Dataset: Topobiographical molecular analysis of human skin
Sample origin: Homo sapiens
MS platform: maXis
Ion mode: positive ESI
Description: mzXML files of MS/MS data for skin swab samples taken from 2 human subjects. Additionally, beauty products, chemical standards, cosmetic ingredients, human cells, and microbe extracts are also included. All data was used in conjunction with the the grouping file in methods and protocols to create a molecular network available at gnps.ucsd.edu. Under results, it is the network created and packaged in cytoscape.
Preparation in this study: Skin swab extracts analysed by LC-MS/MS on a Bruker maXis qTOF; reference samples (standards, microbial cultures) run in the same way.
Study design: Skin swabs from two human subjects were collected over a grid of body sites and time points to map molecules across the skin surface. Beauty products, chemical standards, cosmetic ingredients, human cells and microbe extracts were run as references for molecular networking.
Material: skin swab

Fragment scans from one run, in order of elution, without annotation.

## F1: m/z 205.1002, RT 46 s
m/e	rel_int
188.071	1.00
146.060	0.25
189.073	0.10
115.054	0.07
118.066	0.07
159.090	0.06
130.064	0.05
143.071	0.05
144.080	0.04
117.058	0.04
170.059	0.04
132.081	0.04

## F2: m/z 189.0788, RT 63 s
m/e	rel_int
146.060	1.00
144.081	0.15
115.054	0.15
117.057	0.14
147.065	0.13
118.064	0.12
170.061	0.11
143.074	0.10
142.063	0.09
91.055	0.08
116.062	0.06
143.971	0.03
118.939	0.03
107.074	0.03
151.050	0.03

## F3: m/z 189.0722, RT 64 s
m/e	rel_int
146.059	1.00
118.065	0.84
144.080	0.80
143.070	0.49
189.073	0.46
147.063	0.31
142.066	0.29
145.080	0.19
148.971	0.18
171.062	0.15
167.975	0.14
170.059	0.13
116.067	0.13
99.984	0.12
166.021	0.12
186.957	0.12
151.072	0.12
99.958	0.11

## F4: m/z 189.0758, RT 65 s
m/e	rel_int
146.060	1.00
115.055	0.36
118.065	0.29
117.055	0.23
142.066	0.21
116.058	0.18
144.079	0.18
143.072	0.15
170.065	0.14
147.061	0.13
91.054	0.10
157.022	0.10
147.113	0.08
119.070	0.08
149.960	0.08
97.969	0.07
115.081	0.07
126.059	0.07

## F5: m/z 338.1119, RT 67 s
m/e	rel_int
166.085	1.00
120.080	0.48
188.074	0.48
141.113	0.46
181.085	0.43
223.107	0.41
232.960	0.41
336.174	0.41
206.093	0.37

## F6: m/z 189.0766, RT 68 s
m/e	rel_int
146.060	1.00
118.066	0.27
144.080	0.22
115.054	0.18
143.070	0.14
147.062	0.12
142.065	0.10
117.058	0.09
170.062	0.08
89.040	0.06
145.082	0.06
189.076	0.06
116.047	0.06
127.076	0.05
167.037	0.04
119.069	0.04
171.063	0.04
181.953	0.04

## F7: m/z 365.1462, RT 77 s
m/e	rel_int
205.099	1.00
233.070	0.52
245.073	0.52
183.100	0.50
238.010	0.50
295.081	0.50
188.070	0.45
243.088	0.45
246.064	0.45
175.129	0.43
249.158	0.43
337.023	0.43
167.072	0.32

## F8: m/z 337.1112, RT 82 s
m/e	rel_int
248.048	1.00
319.142	0.89
315.162	0.86
224.110	0.82
120.080	0.79
174.987	0.79
328.263	0.79
183.100	0.75
331.126	0.75
280.136	0.71
315.067	0.71
262.081	0.68
294.020	0.68
319.167	0.68
335.138	0.68
320.183	0.61

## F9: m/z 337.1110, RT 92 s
m/e	rel_int
175.040	1.00
197.106	1.00
250.031	0.95
255.033	0.95
116.905	0.90

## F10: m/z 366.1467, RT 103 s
m/e	rel_int
164.985	1.00
99.048	0.96
193.121	0.96
298.867	0.92
233.085	0.85
245.067	0.77
130.163	0.73

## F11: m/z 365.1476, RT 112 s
m/e	rel_int
243.107	1.00
334.699	0.73
179.090	0.70
246.135	0.70
285.287	0.70
105.034	0.67
134.045	0.67
173.127	0.67
276.907	0.67
235.025	0.63
319.188	0.63
139.046	0.57
167.068	0.53

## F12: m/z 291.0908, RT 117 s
m/e	rel_int
139.039	1.00
123.044	0.60
165.054	0.41
207.065	0.25
147.043	0.11
140.041	0.10
151.039	0.08
115.054	0.06
163.039	0.06
179.069	0.06
181.051	0.06
189.052	0.05
273.073	0.05
119.049	0.05
143.047	0.05
124.044	0.05
249.075	0.05
93.034	0.04

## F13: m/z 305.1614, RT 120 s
m/e	rel_int
305.157	1.00
137.059	0.12
222.146	0.10
110.976	0.09
138.061	0.08
130.068	0.08
166.039	0.07
292.896	0.07
181.038	0.07
249.048	0.07
94.040	0.06
151.044	0.06
168.064	0.06
230.081	0.06
289.108	0.06
303.165	0.06
152.064	0.06
214.119	0.06

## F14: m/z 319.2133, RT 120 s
m/e	rel_int
171.099	1.00
172.100	0.25
131.072	0.07
144.045	0.07
294.109	0.07
278.030	0.06
301.178	0.06
310.888	0.06
200.103	0.06
301.133	0.06
110.073	0.06
247.147	0.06
276.881	0.06
183.975	0.05
303.143	0.05
221.044	0.04

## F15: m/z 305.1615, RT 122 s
m/e	rel_int
305.157	1.00
137.060	0.25
122.035	0.07
94.043	0.06
138.063	0.06
129.092	0.05
273.114	0.05
210.091	0.04
227.099	0.04
301.192	0.04
121.080	0.04
205.095	0.03
274.108	0.03
186.970	0.03
240.137	0.03
123.065	0.03
156.074	0.03
221.072	0.03

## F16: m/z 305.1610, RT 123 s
m/e	rel_int
305.158	1.00
137.060	0.59
241.085	0.10
303.137	0.06
151.041	0.06
242.147	0.06
139.040	0.06
278.106	0.06
303.106	0.06
95.047	0.05
167.124	0.05
274.117	0.05
221.047	0.05
152.058	0.05
169.073	0.05
216.023	0.05
230.050	0.05
237.099	0.05

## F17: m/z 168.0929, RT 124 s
m/e	rel_int
149.118	1.00
168.091	0.72
131.108	0.25
150.119	0.14
109.064	0.10
117.094	0.09
118.095	0.07
138.046	0.07
148.082	0.07
141.057	0.06
151.131	0.06
120.080	0.06
128.042	0.06
147.065	0.06
111.008	0.05
130.995	0.05
126.097	0.05
149.080	0.05

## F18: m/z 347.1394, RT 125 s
m/e	rel_int
185.081	1.00
125.061	0.23
186.085	0.14
111.045	0.13
193.050	0.11
153.051	0.09
319.135	0.08
170.061	0.08
163.048	0.07
311.109	0.07
103.055	0.06
123.047	0.06
334.259	0.06
164.084	0.06
205.047	0.06
217.050	0.06
291.120	0.06
110.037	0.06

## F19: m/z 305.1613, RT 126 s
m/e	rel_int
305.157	1.00
137.060	0.25
138.061	0.03
155.034	0.03
249.048	0.02
303.197	0.02
248.033	0.02
203.034	0.02
273.114	0.02
123.044	0.02
185.080	0.02
258.081	0.02
150.987	0.02
272.252	0.02
177.031	0.01
205.064	0.01
240.233	0.01
131.077	0.01

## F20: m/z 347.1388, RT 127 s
m/e	rel_int
185.081	1.00
139.039	0.14
125.060	0.11
153.055	0.10
127.041	0.10
186.085	0.10
154.062	0.08
110.035	0.08
170.057	0.06
111.046	0.05
123.041	0.05
163.036	0.04
345.158	0.04
126.061	0.03
255.074	0.03
108.065	0.03

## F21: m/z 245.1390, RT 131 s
m/e	rel_int
197.126	1.00
153.092	0.51
132.102	0.49
214.145	0.36
135.076	0.35
156.076	0.35
225.125	0.35
188.133	0.33
154.098	0.32
90.931	0.30
159.056	0.30
169.089	0.30
207.105	0.30
96.940	0.29
109.060	0.29
113.057	0.29
131.061	0.29
186.050	0.29

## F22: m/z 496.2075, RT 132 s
m/e	rel_int
185.080	1.00
153.054	0.33
209.080	0.29
281.105	0.16
227.091	0.16
154.064	0.16
125.058	0.13
263.087	0.12
197.075	0.11
317.121	0.10
186.085	0.09
187.090	0.08
408.753	0.08
121.029	0.07
181.052	0.07
239.078	0.07
418.851	0.07
114.055	0.07

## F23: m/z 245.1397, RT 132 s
m/e	rel_int
245.136	1.00
197.126	0.13
132.097	0.09
198.130	0.09
153.087	0.09
219.155	0.07
175.116	0.07
183.066	0.07
130.077	0.06
169.120	0.06
109.064	0.06
191.040	0.06
212.983	0.06
185.990	0.05
215.135	0.05
243.126	0.05
211.090	0.05
123.081	0.05

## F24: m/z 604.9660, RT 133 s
m/e	rel_int
604.958	1.00
337.156	0.13
365.135	0.09
485.721	0.09
494.230	0.09
599.277	0.08
157.059	0.08
559.269	0.07
253.109	0.07
280.125	0.07
286.117	0.06
145.057	0.06
356.152	0.06
527.193	0.06
420.215	0.06
603.301	0.06
286.149	0.06
592.918	0.06

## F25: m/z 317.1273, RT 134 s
m/e	rel_int
209.080	1.00
281.105	0.67
194.056	0.58
197.080	0.56
263.092	0.44
227.091	0.44
185.079	0.38
149.058	0.35
251.095	0.29
167.071	0.28
210.084	0.22
195.103	0.19
191.068	0.18
282.106	0.18
219.104	0.17
152.047	0.17
253.109	0.16
221.080	0.16

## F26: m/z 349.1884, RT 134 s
m/e	rel_int
185.080	1.00
110.037	0.25
154.060	0.22
153.056	0.18
211.078	0.16
125.061	0.13
170.058	0.12
186.089	0.11
225.093	0.11
313.126	0.11
139.038	0.10
275.105	0.10
178.091	0.08
319.671	0.08
288.145	0.07
120.082	0.07
123.008	0.07
140.043	0.07

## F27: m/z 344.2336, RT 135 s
m/e	rel_int
327.200	1.00
185.081	0.71
163.076	0.52
133.085	0.51
177.110	0.36
154.063	0.27
105.034	0.26
214.117	0.21
153.055	0.21
125.062	0.19
164.076	0.18
93.034	0.18
221.143	0.18
187.109	0.15
193.067	0.14
111.045	0.14
216.125	0.14
229.120	0.11

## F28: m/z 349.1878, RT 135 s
m/e	rel_int
185.081	1.00
153.054	0.27
211.074	0.16
182.074	0.15
293.111	0.13
139.039	0.12
181.064	0.11
154.062	0.11
311.127	0.10
251.104	0.10
265.127	0.09
125.060	0.09
253.087	0.09
269.114	0.09
186.080	0.08
275.112	0.08
110.038	0.07
127.041	0.07

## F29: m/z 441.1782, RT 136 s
m/e	rel_int
441.172	1.00
434.750	0.10
242.138	0.09
285.082	0.09
134.069	0.08
401.211	0.08
120.084	0.07
122.062	0.07
184.030	0.07
221.081	0.07
249.101	0.07
337.137	0.07
425.132	0.07
439.163	0.07
147.075	0.07
151.041	0.07
316.095	0.07
407.724	0.07

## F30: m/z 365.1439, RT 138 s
m/e	rel_int
363.163	1.00
165.072	0.17
192.056	0.17
149.994	0.15
316.102	0.15
223.072	0.14
284.090	0.14
345.168	0.14
204.163	0.13
345.061	0.13
119.871	0.13
183.125	0.13
214.130	0.13
301.044	0.13
350.169	0.13
363.254	0.09

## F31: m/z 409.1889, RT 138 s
m/e	rel_int
406.232	1.00
351.189	0.93
121.102	0.90
140.071	0.87
392.458	0.87
197.081	0.83
202.901	0.83
335.930	0.83
406.173	0.83
123.050	0.77
300.106	0.77
396.707	0.77
251.136	0.73
131.093	0.70
143.087	0.70
407.126	0.70
95.051	0.67
207.139	0.67

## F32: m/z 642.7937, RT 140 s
m/e	rel_int
425.149	1.00
634.136	0.84
276.114	0.81
279.130	0.81
159.094	0.77
198.076	0.77
276.012	0.77
132.098	0.74
225.075	0.74
243.142	0.74
520.985	0.74
568.263	0.74
164.081	0.71
171.096	0.71
232.099	0.71
285.120	0.71
335.049	0.71
345.183	0.71

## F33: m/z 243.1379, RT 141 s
m/e	rel_int
197.129	1.00
132.103	0.59
241.141	0.46
198.130	0.30
225.126	0.14
209.121	0.12
211.130	0.12
185.116	0.10
185.051	0.10
222.049	0.09
129.066	0.09
209.147	0.09
193.124	0.08
200.073	0.08
179.105	0.08
189.127	0.08
223.134	0.08
167.106	0.08

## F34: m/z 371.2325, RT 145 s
m/e	rel_int
133.086	1.00
177.112	0.54
371.227	0.44
369.136	0.14
134.087	0.12
221.136	0.12
369.223	0.10
298.088	0.09
135.090	0.07
365.680	0.07
147.012	0.07
268.112	0.07
265.163	0.07
301.178	0.07
328.204	0.07
167.065	0.06
308.157	0.06
361.116	0.06

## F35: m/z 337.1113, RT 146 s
m/e	rel_int
233.027	1.00
298.692	1.00
163.009	0.96
322.250	0.96
129.022	0.91
267.029	0.91
129.104	0.87
131.072	0.87
210.985	0.87
234.983	0.87
321.301	0.87
151.092	0.83
284.160	0.83
306.181	0.83
335.143	0.70
335.216	0.70

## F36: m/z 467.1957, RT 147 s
m/e	rel_int
464.241	1.00
267.162	0.94
145.044	0.75
224.074	0.75
460.724	0.75
464.170	0.75
240.038	0.72
313.995	0.72
254.084	0.69
332.103	0.69
116.068	0.66
120.054	0.66
136.074	0.66
222.066	0.66
283.140	0.66
371.148	0.62
384.152	0.62
413.448	0.62

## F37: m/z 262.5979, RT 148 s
m/e	rel_int
251.084	1.00
131.083	0.59
199.108	0.45
111.046	0.41
147.080	0.39
133.064	0.37
209.148	0.35
159.079	0.32
149.095	0.31
227.076	0.31
248.988	0.31
158.072	0.27
205.086	0.27
105.071	0.26
130.079	0.25
143.085	0.25
157.100	0.25
246.104	0.25

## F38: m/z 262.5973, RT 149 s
m/e	rel_int
251.086	1.00
260.086	0.49
133.067	0.45
228.136	0.43
206.067	0.30
235.135	0.30
111.042	0.29
112.970	0.29
220.000	0.29
197.067	0.28
222.052	0.28
227.078	0.28
109.068	0.27
120.091	0.27
159.087	0.27
171.078	0.27
195.087	0.27
143.104	0.26

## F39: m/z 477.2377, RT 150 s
m/e	rel_int
337.110	1.00
417.257	0.87
187.106	0.84
210.039	0.81
143.130	0.74
154.002	0.71
123.041	0.68
295.156	0.68
333.140	0.68
355.194	0.68
402.462	0.68
114.053	0.64
141.052	0.64
149.095	0.64
361.173	0.64
114.102	0.61
132.085	0.61
152.145	0.61

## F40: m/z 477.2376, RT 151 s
m/e	rel_int
149.095	1.00
107.049	0.94
150.070	0.85
215.105	0.81
115.038	0.77
277.117	0.70
113.072	0.62
239.140	0.62
185.099	0.60
245.118	0.57
227.117	0.55
250.078	0.53
134.050	0.51
327.057	0.51
209.066	0.49
299.672	0.49
148.040	0.47
323.053	0.47

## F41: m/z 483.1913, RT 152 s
m/e	rel_int
137.060	1.00
315.120	0.37
250.078	0.21
124.078	0.20
253.073	0.20
204.124	0.19
251.123	0.19
317.060	0.19
171.059	0.18
238.059	0.18
240.001	0.18
468.240	0.18
481.219	0.18
186.104	0.17
193.115	0.17
235.068	0.17
252.123	0.17
129.100	0.17

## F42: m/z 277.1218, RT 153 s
m/e	rel_int
120.081	1.00
166.086	0.51
231.112	0.26
103.054	0.12
121.086	0.09
167.086	0.09
225.048	0.08
146.056	0.08
220.998	0.07
233.191	0.07
125.056	0.07
132.105	0.07
257.242	0.07
153.095	0.07
275.150	0.07
165.046	0.06
241.065	0.06
129.050	0.06

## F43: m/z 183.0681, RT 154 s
m/e	rel_int
123.044	1.00
155.070	0.62
124.049	0.28
140.046	0.28
181.051	0.17
163.119	0.15
153.056	0.14
170.057	0.14
154.063	0.14
97.971	0.13
183.066	0.13
109.066	0.13
125.024	0.13
95.048	0.12
165.091	0.12
159.971	0.10
121.101	0.10
141.048	0.09

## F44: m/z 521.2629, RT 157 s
m/e	rel_int
521.256	1.00
285.149	0.06
120.079	0.05
371.167	0.05
382.836	0.05
507.764	0.05
402.653	0.05
169.065	0.04
416.242	0.04
480.978	0.04
294.109	0.04
433.101	0.04
435.185	0.04
519.529	0.04
167.063	0.04
185.032	0.04
213.052	0.04
299.183	0.04

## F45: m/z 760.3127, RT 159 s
m/e	rel_int
265.108	1.00
401.161	0.51
190.063	0.45
419.166	0.43
205.085	0.35
217.085	0.35
235.098	0.31
173.059	0.28
402.165	0.28
266.108	0.27
383.148	0.15
174.064	0.14
167.068	0.13
420.169	0.12
440.144	0.12
315.088	0.12
330.113	0.11
155.072	0.10

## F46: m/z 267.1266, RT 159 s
m/e	rel_int
249.113	1.00
250.114	0.18
187.075	0.07
219.100	0.05
141.070	0.05
189.090	0.04
115.054	0.04
265.142	0.04
128.061	0.04
159.079	0.04
145.065	0.03
129.071	0.03
231.101	0.03

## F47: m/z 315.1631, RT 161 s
m/e	rel_int
279.139	1.00
149.059	0.52
280.141	0.24
211.075	0.20
225.092	0.17
116.064	0.17
105.032	0.16
120.077	0.14
241.087	0.13
237.095	0.12
305.094	0.12
313.153	0.12
212.077	0.11
149.025	0.10
107.050	0.09
92.058	0.09
167.075	0.09
222.944	0.09

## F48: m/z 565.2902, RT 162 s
m/e	rel_int
565.282	1.00
563.138	0.10
365.130	0.04
562.327	0.03
391.176	0.03
545.306	0.03
278.113	0.03
561.533	0.03
337.109	0.02
515.928	0.02
251.135	0.02
379.080	0.02
307.158	0.02
143.130	0.02
177.124	0.02
209.118	0.02
222.906	0.02
361.105	0.02

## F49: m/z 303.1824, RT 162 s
m/e	rel_int
301.172	1.00
247.976	0.61
222.983	0.57
137.064	0.54
153.016	0.54
229.216	0.52
285.270	0.48
286.080	0.48
109.066	0.46
174.078	0.46
189.165	0.46
207.073	0.46
209.058	0.46
212.156	0.46
222.161	0.46
237.182	0.46
241.164	0.46
257.180	0.46

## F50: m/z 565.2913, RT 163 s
m/e	rel_int
337.099	1.00
323.149	0.73
143.109	0.51
325.158	0.44
155.069	0.42
545.309	0.41
432.952	0.39
99.046	0.38
215.085	0.37
251.124	0.37
318.134	0.37
318.190	0.37
454.231	0.37
562.909	0.37
253.105	0.35
534.669	0.35
110.075	0.34
391.158	0.34

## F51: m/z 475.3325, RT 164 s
m/e	rel_int
439.196	1.00
422.733	0.78
135.081	0.72
129.106	0.67
222.152	0.67
260.089	0.67
116.068	0.64
473.079	0.64
123.043	0.61
229.128	0.61
354.198	0.61
265.106	0.58
318.127	0.58
220.027	0.56
242.122	0.56
279.125	0.56
281.132	0.56
345.068	0.56

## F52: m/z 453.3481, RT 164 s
m/e	rel_int
227.086	1.00
181.049	0.71
435.328	0.51
114.091	0.47
209.164	0.37
96.080	0.35
113.106	0.34
155.068	0.31
279.181	0.30
185.080	0.25
164.148	0.23
197.047	0.23
209.081	0.23
293.107	0.23
110.036	0.22
114.112	0.22
132.103	0.22
241.074	0.22

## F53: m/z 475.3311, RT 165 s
m/e	rel_int
475.326	1.00
297.146	0.13
279.138	0.11
298.164	0.10
291.119	0.10
165.067	0.09
172.119	0.09
396.141	0.09
135.042	0.08
261.139	0.08
273.037	0.08
457.333	0.08
462.019	0.08
120.081	0.07
167.073	0.07
194.064	0.07
219.125	0.07
238.106	0.07

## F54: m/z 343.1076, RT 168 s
m/e	rel_int
181.050	1.00
325.092	0.16
163.075	0.15
182.053	0.10
199.061	0.10
155.070	0.06
140.048	0.05
153.054	0.05
108.020	0.04
105.034	0.03
97.030	0.03
283.083	0.03

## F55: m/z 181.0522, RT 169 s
m/e	rel_int
181.050	1.00
123.007	0.15
97.970	0.13
153.057	0.13
141.959	0.11
165.090	0.10
91.054	0.08
129.052	0.08
154.060	0.07
159.972	0.07
95.012	0.07
121.102	0.07
123.083	0.06
137.134	0.06
142.029	0.06
159.061	0.06
163.124	0.06
110.040	0.06

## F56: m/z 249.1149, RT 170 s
m/e	rel_int
115.055	1.00
141.071	0.92
187.077	0.74
231.108	0.73
127.052	0.67
189.094	0.61
175.083	0.55
204.080	0.53
123.114	0.51
144.002	0.49
128.061	0.47
131.048	0.47
133.064	0.47
178.997	0.47
199.072	0.47
116.064	0.45
144.055	0.45
190.126	0.45

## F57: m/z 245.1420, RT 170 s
m/e	rel_int
125.095	1.00
189.113	0.87
171.101	0.85
190.115	0.47
228.131	0.34
107.085	0.31
209.078	0.28
175.079	0.27
227.127	0.25
223.090	0.23
143.101	0.21
159.000	0.20
106.078	0.19
135.084	0.19
150.099	0.19
159.136	0.19
183.116	0.19
189.072	0.18

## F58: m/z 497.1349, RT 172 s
m/e	rel_int
181.049	1.00
325.092	0.28
199.058	0.20
343.101	0.19
182.052	0.13
140.046	0.08
344.106	0.08
127.041	0.06
153.056	0.06
337.101	0.06
167.070	0.05
347.112	0.05
280.146	0.05
298.150	0.04
202.077	0.04
246.149	0.04
425.251	0.04
266.087	0.04

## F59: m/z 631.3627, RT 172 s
m/e	rel_int
631.355	1.00
221.137	0.26
181.049	0.25
629.442	0.19
133.083	0.16
331.184	0.16
349.191	0.16
177.107	0.14
587.336	0.14
628.426	0.13
543.299	0.12
149.061	0.10
367.209	0.10
554.320	0.09
588.340	0.09
165.067	0.09
329.135	0.09
618.814	0.09

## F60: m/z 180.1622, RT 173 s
m/e	rel_int
163.133	1.00
107.070	0.86
154.076	0.51
119.054	0.27
126.043	0.25
164.136	0.16
101.096	0.14
145.018	0.11
175.063	0.10
160.990	0.09
163.029	0.09
131.036	0.08
169.096	0.07
128.062	0.07
123.015	0.06
145.133	0.06
157.054	0.06
101.041	0.06
